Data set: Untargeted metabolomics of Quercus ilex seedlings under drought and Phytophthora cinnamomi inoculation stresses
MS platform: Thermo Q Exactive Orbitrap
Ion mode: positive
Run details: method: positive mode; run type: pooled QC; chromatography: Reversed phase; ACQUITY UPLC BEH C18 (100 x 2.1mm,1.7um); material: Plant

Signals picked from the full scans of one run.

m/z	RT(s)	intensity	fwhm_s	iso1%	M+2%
79.0751	524	2.6e6	9	-	-
462.2477	524	1.6e6	4	25	-
458.2525	524	1.5e6	4	-	-
488.2996	524	1.5e6	4	-	-
299.1484	524	1.3e6	2	-	-
444.2369	524	1.3e6	4	31	-
247.5956	524	1.2e6	3	-	-
783.5001	524	1.2e6	3	-	-
227.0822	524	9.1e5	3	-	-
107.0852	524	9.0e5	4	-	-
460.2684	525	4.2e6	4	27	-
476.2633	525	3.3e6	4	32	-
290.2836	526	3.6e6	4	-	-
423.2345	527	1.7e6	4	23	-
817.4328	528	3.4e6	3	50	-
487.3407	528	1.7e6	3	-	-
469.3303	528	1.4e6	3	-	-
812.4776	528	1.4e6	3	-	-
227.1636	528	2.1e6	3	-	-
249.1456	528	1.8e6	3	-	-
419.2395	528	1.4e6	3	-	-
263.1976	529	2.2e6	8	-	-
327.2887	529	1.4e6	4	-	-
293.1506	529	1.2e6	3	-	-
365.2655	529	1.2e6	7	-	-
271.1687	529	1.1e6	3	-	-
241.2156	529	9.0e5	8	-	-
521.2709	530	4.0e6	4	29	-
261.1819	530	2.4e6	5	16	-
359.2185	530	1.9e6	3	-	-
309.2782	530	1.7e6	4	-	-
239.2001	530	1.5e6	5	-	-
291.2675	530	1.3e6	5	23	-
471.3459	531	6.3e6	3	32	-
814.4931	531	4.8e6	3	47	-
296.2191	531	4.7e6	3	16	-
635.4140	531	4.6e6	3	40	-
881.4187	531	2.9e6	3	56	17
797.4667	531	2.5e6	3	49	-
228.1953	531	2.4e6	3	-	-
205.1583	531	1.5e6	3	-	-
819.9502	531	1.5e6	3	-	-
468.3286	531	1.3e6	2	-	-
531.3489	531	1.0e6	2	-	-
537.2659	532	8.4e6	8	29	-
275.2000	532	1.0e6	5	-	-
310.2348	532	9.5e5	4	-	-
140.0679	533	1.7e6	20	-	-
345.2392	533	1.1e6	10	-	-
297.1819	533	1.1e6	5	-	-
252.2292	533	1.5e6	3	-	-
379.2446	533	1.2e6	5	-	-
817.4331	534	2.6e6	2	-	-
487.3406	535	1.6e6	4	37	-
469.3303	535	1.5e6	3	-	-
221.1168	536	7.7e6	3	-	-
471.3460	536	7.3e6	3	31	-
635.4141	536	5.0e6	3	38	-
539.2821	536	4.9e6	4	27	-
814.4931	536	4.7e6	3	53	-
881.4187	536	3.3e6	3	-	-
249.1819	536	2.8e6	4	-	-
671.3751	536	2.6e6	3	37	-
797.4666	536	2.6e6	3	-	-
325.2707	536	2.3e6	5	22	-
277.1793	536	2.3e6	3	-	-
161.0957	536	1.4e6	3	-	-
435.3248	536	1.1e6	5	-	-
511.3385	536	1.1e6	8	41	-
191.1790	536	9.0e5	3	-	-
532.3107	537	1.9e6	11	30	-
513.3385	537	1.5e6	4	-	-
241.1768	537	1.2e6	4	-	-
336.2518	537	1.1e6	5	-	-
415.2106	538	7.0e6	3	27	-
354.2842	538	6.9e6	3	-	-
359.2396	538	6.9e6	3	18	-
149.0958	538	5.2e6	3	-	-
453.1663	538	2.2e6	3	-	-
103.0751	538	1.0e6	5	-	-
657.3959	539	4.8e6	4	37	-
735.3612	540	1.1e6	3	-	-
249.1819	541	3.8e6	3	-	-
303.1949	541	1.6e6	3	-	-
553.2972	541	1.3e6	4	-	-
363.2497	541	9.8e5	4	-	-
74.0962	542	3.7e6	110	-	-
383.2760	542	5.6e6	3	20	-
671.3752	542	4.5e6	3	39	-
351.2290	542	2.1e6	3	-	-
333.2029	542	1.9e6	5	22	-
373.2110	542	1.6e6	3	-	-
263.1976	543	3.4e6	4	16	-
241.1769	543	2.6e6	3	-	-
241.2158	543	2.5e6	6	-	-
183.1350	543	9.0e5	2	-	-
292.2240	544	1.5e6	6	-	-
267.1569	545	1.2e6	4	-	-
349.2707	545	8.9e5	13	-	-
453.3353	546	7.3e6	4	-	-
489.3566	546	4.1e6	3	34	-
539.2817	546	3.1e6	13	42	-
272.2583	546	2.1e6	3	-	-
668.4355	546	1.9e6	6	-	-
735.3619	546	1.6e6	5	-	-
116.9888	546	8.6e5	8	-	-
76.0735	546	5.2e6	3	-	-
91.0523	546	4.3e6	4	-	-
212.2367	546	3.4e6	4	20	-
134.0961	546	2.2e6	3	-	-
76.3243	546	1.7e6	3	-	-
74.0598	546	1.5e6	163	-	-
301.7348	546	1.2e6	3	-	-
76.1993	546	1.2e6	3	-	-
534.3270	546	8.7e5	7	-	-
803.4534	547	2.5e6	3	43	-
91.4480	547	1.9e6	2	-	-
553.2974	547	1.6e6	3	-	-
269.1715	547	1.5e6	3	-	-
235.1688	548	6.5e6	3	-	-
331.1872	549	1.8e6	3	-	-
277.1793	550	9.5e6	3	17	-
161.0957	550	1.6e6	3	-	-
261.1821	550	1.4e6	4	-	-
203.1062	550	1.0e6	3	-	-
203.0522	550	5.6e6	300	-	-
187.0573	550	4.8e6	104	-	-
511.3386	550	2.3e6	3	-	-
365.2655	550	1.7e6	10	26	-
307.2620	550	1.0e6	10	-	-
437.1926	551	4.6e6	3	27	-
369.2967	551	2.5e6	4	24	-
281.2082	553	9.6e5	7	-	-
290.2837	554	6.6e6	3	20	-
323.2210	554	5.3e6	5	-	-
249.1845	554	2.3e6	3	-	-
119.0853	554	1.1e6	4	-	-
271.1662	554	1.1e6	3	-	-
261.1244	554	1.0e6	3	-	-
345.2030	554	6.5e6	4	-	-
351.2863	554	5.9e6	3	21	-
343.2948	554	4.4e6	3	19	-
365.2769	554	4.3e6	3	19	-
657.3959	554	2.5e6	3	39	-
281.1718	554	1.7e6	3	-	-
453.3353	555	5.0e6	3	30	-
506.3831	555	2.0e6	3	-	-
140.0679	555	1.9e6	23	-	-
389.2291	555	1.4e6	5	19	-
489.3565	555	1.3e6	3	-	-
267.1561	556	3.1e6	3	-	-
219.1739	556	1.6e6	5	-	-
339.2500	556	1.2e6	4	-	-
191.0851	557	5.0e6	3	-	-
277.1194	557	1.8e6	3	-	-
336.2501	557	9.9e5	4	-	-
221.1506	558	2.0e6	3	-	-
599.4082	558	9.8e5	3	39	-
803.4536	559	3.0e6	3	47	-
473.3616	559	1.7e6	4	-	-
338.2658	559	4.9e6	3	19	-
478.3206	559	2.2e6	3	41	-
316.2241	559	2.0e6	3	-	-
351.2862	560	7.3e6	4	21	-
293.2833	560	1.2e6	4	-	-
391.2446	562	5.4e6	4	22	-
249.1843	562	1.5e6	4	-	-
289.1768	562	1.4e6	4	-	-
351.2518	562	1.0e6	4	-	-
313.2132	563	3.2e6	3	-	-
301.2133	563	1.1e6	8	23	-
292.2242	563	8.7e5	10	-	-
289.1534	564	3.0e6	3	-	-
267.1714	564	2.0e6	3	-	-
318.3149	565	3.2e6	3	-	-
125.9860	566	8.7e6	35	-	-
316.2241	566	2.0e6	3	-	-
317.1144	566	1.8e6	3	-	-
291.2290	566	1.3e6	5	-	-
294.2416	566	9.2e5	3	-	-
305.2106	567	8.7e6	3	-	-
278.2474	567	1.9e6	5	20	-
351.0985	568	6.8e6	3	20	-
318.2398	568	6.2e6	8	19	-
267.1712	568	1.2e6	3	-	-
397.0951	568	1.1e6	3	-	-
381.1798	568	9.5e5	3	-	-
372.2162	568	9.0e5	4	-	-
296.2580	569	1.8e6	3	-	-
683.3173	569	1.0e6	3	-	-
281.1719	570	4.3e6	4	19	-
613.2760	570	3.0e6	4	40	-
259.1898	570	1.9e6	3	-	-
337.2342	570	1.2e6	3	-	-
363.1105	571	8.2e6	3	17	-
338.2316	571	5.4e6	3	22	-
310.2346	571	4.0e6	3	14	-
369.1276	571	3.3e6	3	-	-
395.1370	571	2.8e6	3	-	-
324.2160	571	2.8e6	3	22	-
310.2004	571	2.7e6	3	-	-
288.2529	571	2.5e6	3	-	-
121.0281	571	2.3e6	3	-	-
347.1959	571	2.2e6	3	-	-
347.1327	571	1.1e6	3	-	-
75.2840	571	1.1e6	3	-	-
352.2475	571	9.6e5	3	-	-
379.0828	571	8.9e5	3	-	-
225.0905	571	1.4e6	3	-	-
350.2534	571	1.1e6	28	-	-
315.1925	572	4.1e6	5	20	-
228.2681	572	4.0e6	3	-	-
293.2105	572	3.2e6	5	23	-
383.2032	575	3.6e6	3	19	-
295.1664	575	1.5e6	2	-	-
273.1842	575	1.1e6	4	-	-
280.2629	575	3.4e6	3	-	-
316.2840	575	2.0e6	3	-	-
497.3593	575	1.7e6	3	-	-
333.1731	575	1.3e6	3	-	-
339.1901	575	1.1e6	3	-	-
293.1717	575	9.9e5	2	-	-
222.1824	576	8.8e6	3	-	-
285.2418	577	1.2e6	4	-	-
271.2262	577	8.8e5	4	-	-
374.3257	578	1.3e6	3	-	-
311.1258	579	1.3e6	3	-	-
398.2141	579	2.7e6	5	23	-
657.3745	579	8.9e5	3	-	-
91.0542	580	3.4e6	2	-	-
296.2579	580	3.3e6	5	18	-
91.0525	580	1.8e6	3	-	-
318.2398	581	9.6e6	5	17	-
647.3389	581	3.3e6	6	30	-
431.2546	581	2.2e6	2	-	-
235.1662	581	1.6e6	3	-	-
324.2140	582	3.9e6	3	-	-
172.1329	582	1.6e6	3	-	-
336.2502	582	9.8e5	4	-	-
365.2655	583	2.4e6	3	-	-
280.2630	583	7.4e6	4	19	-
336.2293	583	9.6e5	5	-	-
315.1925	584	9.6e6	3	19	-
310.2370	584	4.5e6	3	-	-
290.2321	584	3.6e6	2	-	-
311.1613	584	1.7e6	2	-	-
231.1586	584	1.6e6	2	-	-
495.3436	584	1.1e6	4	-	-
107.0489	584	1.1e6	3	-	-
268.0820	585	1.3e6	3	-	-
269.2082	586	6.3e6	3	-	-
224.0557	586	3.1e6	3	-	-
361.2340	586	1.3e6	4	-	-
199.1689	588	3.2e6	4	-	-
304.2477	588	1.8e6	3	-	-
111.1166	588	1.5e6	2	-	-
295.2248	588	1.4e6	8	-	-
441.3332	588	9.2e5	3	-	-
313.2343	588	3.1e6	4	16	-
318.2997	588	1.3e6	3	-	-
453.3332	588	1.2e6	2	-	-
503.2605	588	1.1e6	4	-	-
324.2141	589	4.4e6	3	-	-
315.1561	589	4.2e6	3	18	-
317.2081	589	1.7e6	9	25	-
172.1329	589	1.7e6	3	-	-
293.1740	589	1.1e6	4	-	-
393.2602	589	1.0e6	4	-	-
300.2892	589	8.9e5	3	-	-
497.3593	590	4.9e6	3	31	-
319.2239	590	3.4e6	4	22	-
279.2314	590	3.2e6	3	-	-
357.2605	590	1.9e6	3	-	-
401.2865	591	1.6e6	5	-	-
298.2736	591	9.9e5	6	-	-
297.2032	592	5.7e6	3	-	-
287.2212	592	4.1e6	3	-	-
269.2082	592	2.6e6	3	-	-
445.3127	592	1.1e6	4	-	-
425.2138	592	6.1e6	3	22	-
395.2761	592	2.3e6	4	-	-
403.2320	592	1.2e6	3	-	-
647.3392	593	2.7e6	3	34	-
499.3750	593	2.0e6	3	-	-
284.3307	595	6.0e6	3	17	-
694.3998	595	4.9e6	3	-	-
371.3260	595	1.9e6	2	-	-
335.2570	595	1.6e6	3	-	-
405.2603	595	1.3e6	2	-	-
467.3486	595	9.7e5	3	-	-
392.3128	596	9.2e5	6	-	-
322.2711	596	3.6e6	4	18	-
298.3464	596	1.5e6	3	-	-
282.2787	596	9.7e5	8	-	-
107.0489	597	7.4e6	2	-	-
195.1014	597	3.9e6	5	-	-
394.3285	597	2.3e6	3	-	-
371.1620	597	1.5e6	11	-	-
537.3386	597	9.5e5	3	-	-
350.2295	598	2.3e6	8	-	-
194.1149	598	1.2e6	3	-	-
483.3802	598	9.6e5	4	-	-
591.2706	599	4.2e6	6	47	9
499.3752	599	1.3e6	4	-	-
336.2295	599	1.2e6	3	-	-
518.3232	600	6.5e6	2	-	-
397.2917	600	5.3e6	3	24	-
298.2736	600	3.8e6	4	20	-
540.3051	600	3.5e6	2	-	-
280.2631	600	3.1e6	4	-	-
278.6388	600	2.9e6	2	-	-
104.1067	600	1.9e6	5	-	-
358.1636	600	9.6e6	3	36	-
694.3997	600	4.0e6	3	-	-
322.2711	600	3.8e6	4	-	-
250.1409	600	3.3e6	3	-	-
476.2763	600	2.1e6	3	-	-
249.1820	600	2.0e6	3	-	-
286.3100	600	1.6e6	3	-	-
725.3648	600	1.4e6	2	-	-
281.2471	601	7.9e6	3	-	-
299.2576	601	4.3e6	3	-	-
319.2239	601	2.4e6	5	15	-
242.2837	601	1.8e6	3	-	-
355.3676	601	1.7e6	3	-	-
263.2365	601	1.0e6	3	-	-
343.2215	601	1.0e6	2	-	-
490.3881	601	9.8e5	2	-	-
455.3511	601	9.3e5	4	-	-
307.2602	602	3.0e6	4	20	-
274.2137	603	3.3e6	7	14	-
228.2318	603	3.2e6	3	-	-
250.2137	603	2.1e6	3	-	-
194.1147	604	3.3e6	3	-	-
252.2317	604	1.4e6	7	-	-
172.1329	604	1.0e6	3	-	-
532.3472	604	9.0e6	3	28	-
363.2863	604	7.1e6	2	-	-
553.2765	604	3.5e6	2	-	-
599.2729	604	2.7e6	2	-	-
335.2571	604	2.5e6	3	-	-
261.2209	604	1.8e6	6	-	-
493.3282	604	1.2e6	4	-	-
307.2240	604	1.1e6	9	-	-
262.2137	605	2.4e6	3	-	-
240.2317	605	1.9e6	3	-	-
518.3234	606	8.2e6	3	29	-
104.1068	606	7.1e6	3	-	-
540.3058	606	4.3e6	3	-	-
278.6388	606	4.0e6	3	-	-
333.2758	606	1.7e6	3	-	-
483.3802	606	1.5e6	3	-	-
125.9860	607	9.2e6	29	-	-
162.9912	607	2.9e6	249	-	-
250.2137	608	3.4e6	5	-	-
228.2318	608	3.2e6	3	-	-
481.3644	608	1.0e6	5	47	-
463.2657	609	8.7e6	6	-	-
701.3708	609	5.4e6	2	-	-
352.2452	609	3.3e6	3	-	-
473.3618	609	2.5e6	2	-	-
458.3105	609	1.4e6	5	-	-
283.2240	609	9.1e5	4	-	-
277.1375	610	8.6e6	3	-	-
532.3472	610	7.8e6	2	-	-
345.2395	610	7.4e6	3	23	-
305.2447	610	3.5e6	49	19	-
599.2729	610	2.6e6	3	-	-
605.2897	610	1.5e6	2	-	-
455.3512	610	1.3e6	3	-	-
423.2733	610	1.1e6	5	-	-
235.2051	611	1.1e6	5	-	-
323.2552	612	4.9e6	3	17	-
283.2628	612	2.9e6	5	20	-
739.3805	612	2.3e6	2	-	-
464.2692	612	2.2e6	6	-	-
467.3488	612	9.9e5	3	-	-
331.2238	612	9.7e5	7	-	-
135.0802	612	9.0e5	4	-	-
479.3488	612	8.6e5	7	-	-
312.1841	612	4.3e6	3	-	-
194.1148	613	6.5e6	4	-	-
368.2190	613	5.7e6	2	-	-
381.2756	613	3.5e6	3	-	-
187.1325	613	3.1e6	3	-	-
109.1010	613	2.8e6	3	-	-
362.1996	614	2.5e6	5	21	-
261.2209	614	2.5e6	10	17	-
262.2138	614	1.7e6	4	-	-
240.2317	614	1.7e6	5	-	-
104.1067	614	9.2e5	5	-	-
316.2032	615	5.8e6	6	21	7
701.3708	615	4.7e6	3	-	-
520.3388	615	2.1e6	3	-	-
297.2396	616	2.5e6	5	20	-
369.2758	616	1.7e6	3	-	-
845.5008	616	1.2e6	3	-	-
341.2657	616	5.9e6	4	20	-
477.3331	616	3.9e6	3	-	-
365.2655	616	1.1e6	5	-	-
